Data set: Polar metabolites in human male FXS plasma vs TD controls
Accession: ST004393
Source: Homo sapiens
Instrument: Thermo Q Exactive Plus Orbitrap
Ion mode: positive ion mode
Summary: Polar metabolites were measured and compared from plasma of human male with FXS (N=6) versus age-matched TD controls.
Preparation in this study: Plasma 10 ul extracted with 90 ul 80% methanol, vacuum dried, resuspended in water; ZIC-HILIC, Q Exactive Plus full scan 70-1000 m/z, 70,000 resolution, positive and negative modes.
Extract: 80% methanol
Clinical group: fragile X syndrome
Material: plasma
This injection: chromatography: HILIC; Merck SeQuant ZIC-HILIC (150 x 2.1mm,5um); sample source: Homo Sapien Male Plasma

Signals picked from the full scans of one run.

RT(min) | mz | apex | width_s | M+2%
1.97 | 734.568 | 6.7e5 | 18 | -
2.00 | 387.179 | 6.2e6 | 10 | 4
2.00 | 404.206 | 2.0e6 | 10 | -
2.00 | 732.553 | 1.4e6 | 14 | -
2.00 | 105.070 | 1.2e6 | 9 | -
2.00 | 432.237 | 1.1e6 | 10 | -
2.00 | 745.592 | 7.4e5 | 17 | -
2.00 | 415.211 | 6.3e5 | 11 | -
2.02 | 122.081 | 2.3e6 | 7 | -
2.02 | 243.183 | 7.9e5 | 10 | -
2.05 | 315.133 | 6.1e6 | 9 | -
2.05 | 701.558 | 3.6e6 | 13 | -
2.05 | 88.076 | 1.7e6 | 6 | -
2.05 | 235.180 | 1.2e6 | 7 | -
2.05 | 811.664 | 7.4e5 | 24 | -
2.05 | 288.253 | 7.1e5 | 10 | -
2.05 | 689.558 | 6.4e5 | 16 | -
2.05 | 312.159 | 6.4e5 | 10 | -
2.07 | 703.574 | 7.4e6 | 16 | 11
2.07 | 123.055 | 1.8e6 | 17 | -
2.07 | 675.543 | 1.8e6 | 13 | -
2.07 | 442.160 | 1.5e6 | 9 | -
2.07 | 729.589 | 9.6e5 | 13 | -
2.07 | 158.154 | 7.6e5 | 9 | -
2.07 | 98.984 | 5.4e5 | 28 | -
2.09 | 502.292 | 1.5e6 | 10 | -
2.09 | 86.097 | 1.4e6 | 13 | -
2.12 | 286.143 | 3.9e6 | 10 | -
2.12 | 568.339 | 2.5e6 | 11 | -
2.12 | 426.357 | 7.3e5 | 11 | -
2.12 | 221.164 | 6.2e5 | 10 | -
2.14 | 524.370 | 5.2e7 | 13 | 6
2.14 | 544.339 | 2.2e7 | 13 | -
2.14 | 389.162 | 6.5e6 | 11 | 28
2.14 | 546.355 | 6.3e6 | 11 | -
2.14 | 478.292 | 3.6e6 | 10 | -
2.14 | 184.073 | 2.9e6 | 28 | -
2.14 | 570.355 | 1.5e6 | 11 | -
2.14 | 480.308 | 1.0e6 | 14 | -
2.14 | 548.370 | 9.1e5 | 10 | -
2.14 | 204.105 | 8.5e5 | 10 | -
2.14 | 424.341 | 8.1e5 | 11 | -
2.14 | 125.000 | 5.7e5 | 28 | -
2.14 | 813.681 | 5.7e5 | 28 | -
2.16 | 522.355 | 4.3e7 | 13 | -
2.16 | 510.355 | 3.1e6 | 14 | 7
2.16 | 289.118 | 2.7e6 | 13 | -
2.16 | 480.344 | 1.7e6 | 14 | -
2.16 | 542.322 | 1.5e6 | 14 | -
2.16 | 508.376 | 1.3e6 | 14 | -
2.19 | 520.339 | 1.2e8 | 14 | -
2.21 | 518.323 | 2.5e6 | 16 | -
2.21 | 86.097 | 2.3e6 | 7 | -
2.21 | 508.339 | 7.1e5 | 14 | -
2.23 | 496.339 | 1.7e8 | 13 | 4
2.23 | 290.268 | 6.0e6 | 13 | -
2.23 | 494.323 | 4.8e6 | 13 | -
2.23 | 583.254 | 1.1e6 | 14 | -
2.26 | 482.323 | 2.2e6 | 13 | -
2.26 | 482.360 | 1.9e6 | 11 | -
2.26 | 230.247 | 9.1e5 | 10 | -
2.28 | 468.308 | 4.1e6 | 8 | 4
2.28 | 201.046 | 9.1e5 | 17 | 32
2.28 | 368.279 | 6.8e5 | 10 | -
2.31 | 585.270 | 1.9e7 | 10 | 7
2.31 | 333.144 | 2.4e6 | 11 | -
2.31 | 226.180 | 1.4e6 | 9 | -
2.31 | 345.136 | 9.9e5 | 10 | 28
2.31 | 414.299 | 8.1e5 | 11 | -
2.31 | 432.310 | 7.8e5 | 11 | -
2.31 | 344.279 | 6.1e5 | 11 | -
2.33 | 342.263 | 1.0e6 | 9 | -
2.33 | 633.254 | 9.4e5 | 10 | 10
2.38 | 512.334 | 2.3e6 | 9 | -
2.40 | 316.248 | 4.8e6 | 7 | -
2.40 | 184.060 | 3.9e6 | 9 | -
2.40 | 299.138 | 1.6e6 | 16 | -
2.40 | 212.020 | 1.3e6 | 10 | 9
2.40 | 464.191 | 1.2e6 | 7 | -
2.40 | 234.148 | 9.0e5 | 11 | -
2.40 | 166.050 | 5.9e5 | 7 | -
2.40 | 328.248 | 5.6e5 | 7 | -
2.42 | 314.232 | 5.8e6 | 7 | -
2.42 | 526.264 | 1.9e6 | 7 | -
2.42 | 302.196 | 1.8e6 | 7 | -
2.42 | 239.148 | 1.0e6 | 7 | -
2.42 | 601.265 | 1.0e6 | 7 | -
2.42 | 116.071 | 8.5e5 | 10 | -
2.42 | 239.139 | 7.6e5 | 19 | -
2.42 | 302.232 | 6.1e5 | 9 | -
2.42 | 463.232 | 6.1e5 | 7 | -
2.45 | 310.201 | 3.5e6 | 7 | -
2.45 | 288.216 | 2.7e6 | 7 | -
2.45 | 331.165 | 6.3e5 | 7 | -
2.45 | 617.260 | 5.4e5 | 9 | -
2.47 | 185.128 | 3.3e6 | 14 | -
2.47 | 312.216 | 1.0e6 | 13 | -
2.47 | 126.091 | 7.3e5 | 16 | -
2.50 | 195.123 | 1.3e6 | 16 | -
2.52 | 104.107 | 1.6e7 | 14 | -
2.52 | 124.087 | 3.2e6 | 39 | -
2.52 | 520.508 | 7.8e5 | 51 | -
2.52 | 95.061 | 7.5e5 | 56 | -
2.54 | 86.097 | 5.9e6 | 73 | -
2.54 | 286.201 | 3.4e6 | 23 | -
2.54 | 125.071 | 2.4e6 | 49 | -
2.54 | 194.084 | 8.6e5 | 27 | -
2.54 | 247.166 | 6.0e5 | 29 | -
2.57 | 114.091 | 2.0e7 | 11 | -
2.81 | 104.107 | 1.5e7 | 29 | -
2.81 | 130.159 | 9.7e5 | 7 | -
2.81 | 151.096 | 7.9e5 | 16 | -
2.81 | 119.090 | 6.6e5 | 32 | -
2.85 | 127.087 | 5.4e5 | 46 | -
2.93 | 127.123 | 1.2e6 | 49 | -
3.00 | 130.159 | 9.3e5 | 13 | -
3.05 | 287.100 | 1.2e6 | 35 | -
3.07 | 265.118 | 4.8e6 | 36 | 1
3.09 | 202.180 | 2.4e6 | 23 | -
3.09 | 127.123 | 1.3e6 | 12 | -
3.09 | 130.050 | 7.8e5 | 23 | -
3.09 | 90.092 | 7.5e5 | 66 | -
3.14 | 79.022 | 6.5e5 | 17 | -
3.19 | 123.055 | 5.9e6 | 125 | -
3.19 | 130.050 | 7.0e5 | 13 | -
3.26 | 91.055 | 9.0e5 | 39 | -
3.26 | 154.050 | 7.3e5 | 14 | -
3.29 | 105.102 | 3.3e6 | 66 | -
3.29 | 127.087 | 5.5e5 | 16 | -
3.31 | 86.060 | 6.6e5 | 16 | -
3.36 | 88.076 | 5.1e6 | 70 | -
3.36 | 130.086 | 1.1e6 | 7 | -
3.36 | 130.159 | 9.2e5 | 24 | -
3.38 | 178.122 | 4.3e7 | 58 | -
3.38 | 153.066 | 7.2e6 | 16 | -
3.38 | 127.123 | 1.4e6 | 23 | -
3.38 | 91.055 | 9.3e5 | 22 | -
3.38 | 141.102 | 6.5e5 | 66 | -
3.41 | 104.071 | 1.9e6 | 129 | -
3.41 | 148.097 | 1.1e6 | 22 | -
3.43 | 130.086 | 1.2e6 | 14 | -
3.48 | 246.170 | 1.2e6 | 27 | 5
3.48 | 116.071 | 8.9e5 | 9 | -
3.55 | 585.270 | 1.3e6 | 6 | -
3.55 | 496.339 | 1.0e6 | 6 | -
3.55 | 520.339 | 8.1e5 | 6 | -
3.57 | 220.133 | 2.9e7 | 23 | 1
3.57 | 168.069 | 2.3e6 | 141 | -
3.57 | 116.071 | 1.1e6 | 6 | -
3.57 | 206.025 | 9.1e5 | 124 | -
3.57 | 157.170 | 6.2e5 | 14 | -
3.60 | 104.107 | 1.2e7 | 24 | -
3.60 | 105.102 | 3.1e6 | 7 | -
3.62 | 121.040 | 7.4e5 | 19 | -
3.65 | 88.076 | 5.7e6 | 11 | -
3.65 | 124.087 | 3.7e6 | 42 | -
3.65 | 144.982 | 2.8e6 | 6 | -
3.65 | 146.980 | 1.4e6 | 6 | -
3.65 | 134.081 | 1.2e6 | 10 | -
3.65 | 116.071 | 1.1e6 | 13 | -
3.65 | 130.159 | 1.0e6 | 59 | -
3.65 | 276.195 | 1.0e6 | 135 | -
3.65 | 142.086 | 8.5e5 | 6 | -
3.65 | 496.339 | 8.5e5 | 6 | -
3.65 | 72.081 | 7.3e5 | 104 | -
3.65 | 98.072 | 7.0e5 | 148 | -
3.65 | 139.018 | 6.6e5 | 6 | -
3.65 | 157.170 | 6.1e5 | 19 | -
3.65 | 520.339 | 6.0e5 | 6 | -
3.67 | 106.086 | 7.4e5 | 20 | -
3.69 | 91.055 | 6.3e5 | 10 | -
3.72 | 127.087 | 5.4e5 | 13 | -
3.74 | 127.123 | 1.6e6 | 20 | -
3.74 | 126.055 | 8.8e5 | 197 | -
3.79 | 134.060 | 8.2e5 | 7 | -
3.81 | 122.081 | 1.1e7 | 128 | -
3.81 | 88.076 | 4.6e6 | 7 | -
3.81 | 142.086 | 2.9e6 | 19 | -
3.91 | 169.061 | 2.3e6 | 24 | -
3.98 | 247.144 | 1.7e6 | 20 | -
3.98 | 176.092 | 6.9e5 | 139 | -
3.98 | 188.070 | 5.5e5 | 20 | -
4.01 | 150.112 | 1.1e6 | 23 | -
4.01 | 127.087 | 5.9e5 | 22 | -
4.03 | 232.154 | 5.7e6 | 23 | 1
4.05 | 127.123 | 1.5e6 | 17 | -
4.13 | 136.062 | 7.0e6 | 129 | -
4.27 | 104.107 | 1.3e7 | 62 | -
4.27 | 88.076 | 5.3e6 | 34 | -
4.27 | 105.102 | 3.6e6 | 39 | -
4.27 | 222.116 | 9.8e5 | 20 | -
4.37 | 127.087 | 5.7e5 | 17 | -
4.39 | 114.066 | 1.4e6 | 13 | -
4.39 | 104.118 | 6.0e5 | 42 | -
4.41 | 118.086 | 1.5e7 | 147 | -
4.41 | 115.087 | 1.1e6 | 137 | -
4.41 | 147.113 | 9.9e5 | 131 | -
4.41 | 214.082 | 9.0e5 | 16 | -
4.41 | 250.051 | 7.1e5 | 37 | -
4.46 | 220.118 | 1.4e6 | 16 | -
